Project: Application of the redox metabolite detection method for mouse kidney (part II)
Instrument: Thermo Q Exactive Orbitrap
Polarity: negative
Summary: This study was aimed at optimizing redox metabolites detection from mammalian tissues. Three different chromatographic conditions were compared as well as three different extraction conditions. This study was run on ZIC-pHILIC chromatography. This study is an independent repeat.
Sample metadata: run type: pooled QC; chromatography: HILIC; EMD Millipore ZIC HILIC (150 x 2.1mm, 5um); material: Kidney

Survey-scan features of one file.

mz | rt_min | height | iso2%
406.031 | 10.83 | 3.7e4 | -
326.974 | 10.86 | 3.2e5 | -
255.075 | 10.86 | 2.8e5 | -
96.977 | 10.86 | 2.5e5 | -
361.008 | 10.86 | 2.4e5 | -
394.068 | 10.86 | 2.3e5 | -
241.031 | 10.86 | 1.4e5 | -
503.162 | 10.86 | 1.3e5 | -
437.019 | 10.86 | 1.3e5 | -
309.992 | 10.86 | 1.2e5 | -
219.049 | 10.86 | 1.1e5 | -
415.037 | 10.86 | 1.1e5 | 5
219.036 | 10.86 | 8.0e4 | -
387.970 | 10.86 | 7.4e4 | -
285.019 | 10.86 | 7.2e4 | -
535.037 | 10.86 | 6.0e4 | -
298.060 | 10.86 | 5.5e4 | -
223.028 | 10.86 | 4.8e4 | -
346.948 | 10.86 | 4.5e4 | -
425.039 | 10.86 | 4.5e4 | -
149.097 | 10.86 | 4.4e4 | -
386.912 | 10.86 | 4.1e4 | -
600.943 | 10.86 | 4.0e4 | -
256.996 | 10.86 | 4.0e4 | -
265.164 | 10.86 | 3.8e4 | -
310.989 | 10.88 | 4.2e5 | -
370.938 | 10.88 | 8.7e4 | -
317.183 | 10.88 | 6.1e4 | -
391.033 | 10.88 | 5.5e4 | -
157.012 | 10.90 | 3.6e5 | -
163.025 | 10.90 | 2.9e5 | -
235.014 | 10.90 | 2.2e5 | -
282.034 | 10.90 | 1.2e5 | -
206.989 | 10.90 | 1.1e5 | -
480.983 | 10.90 | 1.1e5 | -
366.109 | 10.90 | 1.0e5 | -
409.100 | 10.90 | 8.0e4 | -
459.001 | 10.90 | 7.8e4 | -
125.024 | 10.90 | 7.5e4 | -
141.019 | 10.90 | 7.5e4 | -
185.155 | 10.90 | 6.9e4 | -
555.109 | 10.90 | 6.6e4 | -
319.044 | 10.90 | 6.1e4 | -
446.933 | 10.90 | 6.1e4 | -
325.520 | 10.90 | 5.1e4 | -
392.920 | 10.90 | 4.7e4 | -
442.554 | 10.90 | 4.5e4 | -
72.970 | 10.90 | 4.2e4 | -
365.084 | 10.90 | 4.2e4 | -
262.972 | 10.90 | 4.1e4 | -
300.018 | 10.90 | 4.0e4 | -
307.003 | 10.90 | 4.0e4 | -
379.032 | 10.90 | 3.9e4 | -
463.093 | 10.90 | 3.9e4 | -
263.038 | 10.92 | 1.6e5 | -
135.025 | 10.94 | 2.8e5 | -
388.966 | 10.94 | 2.1e5 | -
282.020 | 10.94 | 1.9e5 | -
103.999 | 10.94 | 1.6e5 | -
176.028 | 10.94 | 1.3e5 | -
239.004 | 10.94 | 9.2e4 | -
560.142 | 10.94 | 8.7e4 | -
527.958 | 10.94 | 8.3e4 | -
174.017 | 10.94 | 7.3e4 | -
263.475 | 10.94 | 7.3e4 | -
342.939 | 10.94 | 5.7e4 | -
135.040 | 10.94 | 5.5e4 | -
130.023 | 10.94 | 5.4e4 | -
368.009 | 10.94 | 5.1e4 | -
230.000 | 10.94 | 5.1e4 | -
289.141 | 10.94 | 4.8e4 | -
467.035 | 10.94 | 4.7e4 | -
350.926 | 10.94 | 4.6e4 | -
112.999 | 10.94 | 4.4e4 | -
127.040 | 10.94 | 4.4e4 | -
356.943 | 10.94 | 4.3e4 | -
342.979 | 10.94 | 4.0e4 | -
229.012 | 10.94 | 4.0e4 | -
452.984 | 10.94 | 4.0e4 | -
294.994 | 10.94 | 3.9e4 | -
266.151 | 10.94 | 3.7e4 | -
505.989 | 10.97 | 1.6e5 | -
394.966 | 10.97 | 1.5e5 | -
215.033 | 10.97 | 1.3e5 | -
290.971 | 10.97 | 8.1e4 | -
224.033 | 10.97 | 7.9e4 | -
205.053 | 10.97 | 5.8e4 | -
104.035 | 10.97 | 5.1e4 | -
282.252 | 10.97 | 4.1e4 | -
185.082 | 10.97 | 4.0e4 | -
652.049 | 10.97 | 3.7e4 | -
265.148 | 10.99 | 1.3e5 | -
402.996 | 10.99 | 8.3e4 | -
317.147 | 11.01 | 1.5e5 | -
176.020 | 11.01 | 1.3e5 | -
311.169 | 11.01 | 1.3e5 | -
148.033 | 11.01 | 5.8e4 | -
189.052 | 11.01 | 5.7e4 | -
372.004 | 11.01 | 4.4e4 | -
227.072 | 11.01 | 3.9e4 | -
482.102 | 11.03 | 2.2e5 | -
587.031 | 11.03 | 1.0e5 | -
393.011 | 11.05 | 8.2e4 | -
284.954 | 11.05 | 6.4e4 | -
136.962 | 11.05 | 5.7e4 | -
364.985 | 11.05 | 5.5e4 | -
135.045 | 11.05 | 4.9e4 | -
229.047 | 11.05 | 4.6e4 | -
363.068 | 11.05 | 3.9e4 | -
78.959 | 11.08 | 1.9e5 | -
230.997 | 11.08 | 1.7e5 | -
224.083 | 11.08 | 6.1e4 | -
170.997 | 11.08 | 5.7e4 | -
141.092 | 11.08 | 5.6e4 | -
113.061 | 11.08 | 5.0e4 | -
483.105 | 11.08 | 4.5e4 | -
251.104 | 11.08 | 3.8e4 | -
240.547 | 11.10 | 4.9e4 | -
363.055 | 11.12 | 3.2e5 | -
124.007 | 11.12 | 7.4e4 | -
400.063 | 11.12 | 5.3e4 | -
157.051 | 11.12 | 4.6e4 | -
92.022 | 11.12 | 4.5e4 | -
217.119 | 11.12 | 4.1e4 | -
536.069 | 11.12 | 4.0e4 | -
307.151 | 11.12 | 3.8e4 | -
180.522 | 11.15 | 1.8e5 | -
482.010 | 11.15 | 6.1e4 | -
442.963 | 11.15 | 5.0e4 | -
481.168 | 11.15 | 4.8e4 | -
454.076 | 11.17 | 4.6e4 | -
378.081 | 11.19 | 2.6e5 | -
384.033 | 11.19 | 2.4e5 | -
237.124 | 11.19 | 2.1e5 | -
177.546 | 11.19 | 8.3e4 | -
406.015 | 11.19 | 8.1e4 | -
364.056 | 11.19 | 5.2e4 | -
332.110 | 11.19 | 5.1e4 | -
620.023 | 11.19 | 3.7e4 | -
309.507 | 11.23 | 2.0e5 | -
764.055 | 11.23 | 7.3e4 | -
239.140 | 11.23 | 7.2e4 | -
289.115 | 11.23 | 5.1e4 | -
210.932 | 11.23 | 4.0e4 | -
117.056 | 11.23 | 3.9e4 | -
380.048 | 11.23 | 3.8e4 | -
411.090 | 11.23 | 3.7e4 | -
107.934 | 11.26 | 5.7e4 | -
112.986 | 11.26 | 5.5e4 | -
206.031 | 11.26 | 4.1e4 | -
280.207 | 11.26 | 3.8e4 | -
299.065 | 11.26 | 3.8e4 | -
184.986 | 11.30 | 2.4e5 | -
118.999 | 11.30 | 8.9e4 | -
239.997 | 11.30 | 4.5e4 | -
259.022 | 11.32 | 3.0e5 | -
481.001 | 11.32 | 2.3e5 | -
447.063 | 11.32 | 1.8e5 | 9
469.045 | 11.32 | 8.0e4 | -
203.104 | 11.34 | 8.1e4 | -
318.095 | 11.34 | 6.9e4 | -
169.087 | 11.34 | 5.5e4 | -
297.071 | 11.36 | 1.1e5 | -
482.996 | 11.37 | 1.1e5 | -
294.179 | 11.37 | 8.0e4 | -
368.060 | 11.37 | 4.8e4 | -
168.981 | 11.41 | 1.3e5 | -
235.954 | 11.41 | 1.2e5 | -
313.931 | 11.41 | 8.3e4 | -
535.084 | 11.41 | 7.9e4 | -
123.902 | 11.41 | 6.0e4 | -
319.053 | 11.41 | 5.9e4 | -
146.046 | 11.44 | 3.4e5 | -
174.955 | 11.44 | 2.0e5 | -
208.935 | 11.44 | 7.0e4 | -
318.999 | 11.44 | 6.3e4 | -
294.135 | 11.44 | 5.6e4 | -
251.016 | 11.44 | 5.0e4 | -
344.160 | 11.44 | 4.6e4 | -
339.037 | 11.44 | 4.2e4 | -
383.001 | 11.44 | 4.1e4 | -
263.041 | 11.48 | 3.9e5 | -
96.977 | 11.48 | 2.1e5 | -
285.023 | 11.48 | 1.6e5 | -
190.036 | 11.48 | 1.4e5 | -
325.016 | 11.48 | 7.3e4 | -
290.099 | 11.48 | 6.8e4 | -
361.019 | 11.48 | 6.0e4 | -
254.015 | 11.48 | 4.5e4 | -
196.929 | 11.48 | 4.4e4 | -
297.017 | 11.48 | 4.2e4 | -
159.066 | 11.48 | 4.0e4 | -
203.056 | 11.48 | 3.8e4 | -
173.958 | 11.52 | 3.3e5 | -
188.020 | 11.52 | 6.7e4 | -
331.070 | 11.52 | 5.8e4 | -
233.924 | 11.52 | 4.7e4 | -
224.916 | 11.55 | 1.3e5 | -
106.996 | 11.55 | 1.1e5 | -
121.041 | 11.55 | 5.5e4 | -
205.036 | 11.55 | 4.6e4 | -
126.020 | 11.55 | 4.0e4 | -
160.949 | 11.55 | 3.8e4 | -
353.005 | 11.57 | 5.5e4 | -
232.925 | 11.59 | 3.0e5 | -
127.999 | 11.59 | 6.5e4 | -
235.122 | 11.59 | 6.4e4 | -
102.056 | 11.59 | 4.9e4 | -
155.947 | 11.59 | 4.5e4 | -
189.088 | 11.59 | 4.5e4 | -
255.985 | 11.59 | 3.8e4 | -
310.902 | 11.61 | 6.5e4 | -
270.939 | 11.63 | 1.3e5 | -
216.934 | 11.63 | 7.4e4 | -
110.970 | 11.63 | 5.6e4 | -
194.940 | 11.63 | 5.3e4 | -
169.087 | 11.63 | 3.9e4 | -
150.938 | 11.63 | 3.9e4 | -
313.004 | 11.66 | 1.7e5 | -
166.975 | 11.66 | 6.0e4 | -
182.010 | 11.66 | 5.4e4 | -
98.025 | 11.66 | 5.2e4 | -
287.953 | 11.70 | 2.1e5 | -
366.928 | 11.70 | 1.3e5 | -
209.976 | 11.70 | 1.1e5 | -
289.949 | 11.70 | 1.1e5 | -
150.963 | 11.70 | 8.6e4 | -
216.981 | 11.70 | 8.0e4 | -
290.947 | 11.70 | 6.5e4 | -
166.023 | 11.70 | 5.5e4 | -
312.008 | 11.70 | 5.1e4 | -
127.077 | 11.70 | 4.6e4 | -
348.917 | 11.70 | 4.4e4 | -
148.962 | 11.70 | 3.9e4 | -
312.915 | 11.70 | 3.8e4 | -
588.076 | 11.74 | 5.9e4 | -
297.153 | 11.74 | 5.1e4 | -
138.988 | 11.74 | 4.7e4 | -
204.999 | 11.74 | 4.6e4 | -
127.040 | 11.74 | 4.3e4 | -
321.131 | 11.77 | 6.6e4 | -
168.964 | 11.77 | 6.0e4 | -
118.041 | 11.77 | 5.3e4 | -
155.072 | 11.77 | 4.3e4 | -
194.082 | 11.77 | 4.1e4 | -
633.130 | 11.81 | 1.5e5 | -
336.899 | 11.81 | 6.4e4 | -
655.111 | 11.81 | 6.2e4 | -
120.972 | 11.81 | 5.3e4 | -
154.015 | 11.81 | 5.0e4 | -
210.932 | 11.81 | 4.1e4 | -
94.984 | 11.81 | 3.7e4 | -
305.069 | 11.83 | 2.8e5 | -
273.002 | 11.83 | 8.1e4 | -
129.019 | 11.84 | 4.2e5 | -
186.004 | 11.84 | 1.1e5 | -
667.066 | 11.84 | 1.1e5 | 44
122.991 | 11.84 | 7.4e4 | -
192.910 | 11.84 | 6.1e4 | -
292.892 | 11.84 | 4.7e4 | -
238.901 | 11.84 | 4.3e4 | -
296.883 | 11.84 | 3.9e4 | -
158.935 | 11.88 | 1.3e5 | -
224.906 | 11.88 | 1.2e5 | -
305.570 | 11.88 | 6.9e4 | -
216.909 | 11.88 | 6.2e4 | -
98.956 | 11.88 | 5.0e4 | -
185.118 | 11.88 | 4.1e4 | -
665.217 | 11.90 | 4.1e4 | -
118.942 | 11.92 | 2.6e5 | -
189.041 | 11.92 | 7.1e4 | -
264.899 | 11.92 | 5.7e4 | -
169.087 | 11.92 | 5.5e4 | -
119.050 | 11.92 | 5.5e4 | -
236.912 | 11.92 | 5.3e4 | -
157.051 | 11.92 | 5.1e4 | -
145.123 | 11.92 | 4.3e4 | -
258.882 | 11.92 | 4.2e4 | -
272.883 | 11.92 | 4.2e4 | -
142.015 | 11.92 | 4.1e4 | -
197.975 | 11.95 | 2.4e5 | -
276.932 | 11.95 | 9.6e4 | -
280.873 | 11.95 | 7.3e4 | -
134.973 | 11.95 | 5.8e4 | -
240.871 | 11.95 | 4.5e4 | -
227.072 | 11.95 | 3.7e4 | -
96.977 | 11.99 | 2.1e5 | -
257.925 | 11.99 | 6.0e4 | -
146.025 | 11.99 | 5.0e4 | -
279.233 | 11.99 | 4.8e4 | -
339.928 | 11.99 | 4.5e4 | -
172.917 | 11.99 | 4.3e4 | -
344.854 | 11.99 | 4.0e4 | -
442.018 | 12.03 | 1.2e5 | -
136.994 | 12.03 | 9.6e4 | -
182.964 | 12.03 | 8.3e4 | -
277.144 | 12.03 | 4.2e4 | -
223.134 | 12.03 | 4.1e4 | -
302.065 | 12.03 | 4.1e4 | -
260.929 | 12.03 | 4.1e4 | -
269.249 | 12.03 | 3.7e4 | -
460.900 | 12.06 | 3.9e5 | -
157.014 | 12.06 | 2.4e5 | -
176.028 | 12.06 | 1.6e5 | -
198.002 | 12.06 | 1.4e5 | -
554.124 | 12.06 | 1.2e5 | -
220.936 | 12.06 | 8.9e4 | -
238.889 | 12.06 | 6.1e4 | -
465.872 | 12.06 | 5.2e4 | -
164.939 | 12.06 | 4.0e4 | -
576.106 | 12.06 | 3.9e4 | -
198.986 | 12.10 | 3.5e5 | -
213.982 | 12.10 | 3.1e5 | -
394.966 | 12.10 | 1.6e5 | -
365.926 | 12.10 | 9.9e4 | -
205.035 | 12.10 | 9.6e4 | -
275.935 | 12.10 | 7.2e4 | -
288.887 | 12.10 | 5.8e4 | -
281.969 | 12.10 | 5.0e4 | -
399.902 | 12.10 | 4.8e4 | -
300.903 | 12.10 | 4.4e4 | -
313.931 | 12.10 | 4.0e4 | -
241.144 | 12.10 | 3.8e4 | -
153.993 | 12.10 | 3.7e4 | -
98.490 | 12.13 | 1.6e5 | -
338.989 | 12.13 | 1.1e5 | -
74.994 | 12.13 | 1.0e5 | -
253.944 | 12.13 | 8.0e4 | -
224.083 | 12.13 | 7.0e4 | -
124.994 | 12.13 | 6.2e4 | -
99.009 | 12.13 | 5.8e4 | -
462.897 | 12.13 | 5.0e4 | -
346.056 | 12.13 | 4.7e4 | -
221.182 | 12.13 | 4.3e4 | -
360.971 | 12.13 | 4.2e4 | -
220.147 | 12.13 | 4.2e4 | -
638.033 | 12.13 | 4.0e4 | -
122.991 | 12.17 | 4.1e5 | -
151.994 | 12.17 | 2.5e5 | -
198.003 | 12.17 | 1.1e5 | -
166.023 | 12.17 | 7.1e4 | -
144.111 | 12.17 | 7.0e4 | -
318.512 | 12.17 | 6.1e4 | -
418.963 | 12.17 | 5.2e4 | -
238.128 | 12.17 | 4.5e4 | -
234.932 | 12.17 | 3.9e4 | -
239.871 | 12.17 | 3.7e4 | -
259.961 | 12.19 | 2.3e5 | -
197.979 | 12.21 | 3.7e5 | -
197.974 | 12.21 | 2.2e5 | -
107.991 | 12.21 | 1.4e5 | -
459.906 | 12.21 | 1.2e5 | -
264.908 | 12.21 | 8.6e4 | -
359.909 | 12.21 | 8.3e4 | -
235.943 | 12.21 | 7.5e4 | -
135.986 | 12.21 | 6.0e4 | -
376.861 | 12.21 | 5.6e4 | -
120.972 | 12.21 | 4.9e4 | -
234.158 | 12.21 | 4.8e4 | -
484.049 | 12.21 | 4.7e4 | -
223.028 | 12.21 | 4.1e4 | -
346.845 | 12.21 | 3.8e4 | -
298.047 | 12.21 | 3.8e4 | -
166.054 | 12.24 | 2.2e5 | -
110.991 | 12.24 | 1.5e5 | -
325.933 | 12.24 | 1.4e5 | -
293.937 | 12.24 | 1.2e5 | -
250.145 | 12.24 | 7.3e4 | -
96.985 | 12.24 | 7.1e4 | -
604.070 | 12.24 | 5.8e4 | -
219.170 | 12.24 | 5.5e4 | -
268.924 | 12.24 | 4.9e4 | -
462.896 | 12.24 | 4.5e4 | -
381.900 | 12.24 | 3.9e4 | -
277.959 | 12.24 | 3.7e4 | -
462.067 | 12.28 | 1.4e5 | -
230.530 | 12.28 | 1.1e5 | -
320.896 | 12.28 | 1.1e5 | -
118.942 | 12.28 | 5.0e4 | -
431.898 | 12.28 | 4.4e4 | -
238.870 | 12.28 | 4.1e4 | -
260.965 | 12.28 | 4.0e4 | -
73.029 | 12.32 | 2.6e5 | -
75.045 | 12.32 | 6.4e4 | -
155.108 | 12.32 | 6.3e4 | -
154.015 | 12.32 | 5.7e4 | -
209.030 | 12.32 | 5.1e4 | -
174.947 | 12.32 | 4.5e4 | -
223.028 | 12.32 | 4.3e4 | -
237.871 | 12.32 | 4.0e4 | -
258.891 | 12.35 | 6.1e4 | -
127.040 | 12.35 | 4.6e4 | -
228.205 | 12.35 | 3.9e4 | -
234.932 | 12.35 | 3.8e4 | -
259.921 | 12.35 | 3.8e4 | -
258.921 | 12.39 | 1.6e5 | -
173.009 | 12.39 | 1.4e5 | -
152.927 | 12.39 | 4.8e4 | -
625.189 | 12.41 | 6.3e4 | -
640.143 | 12.41 | 5.6e4 | -
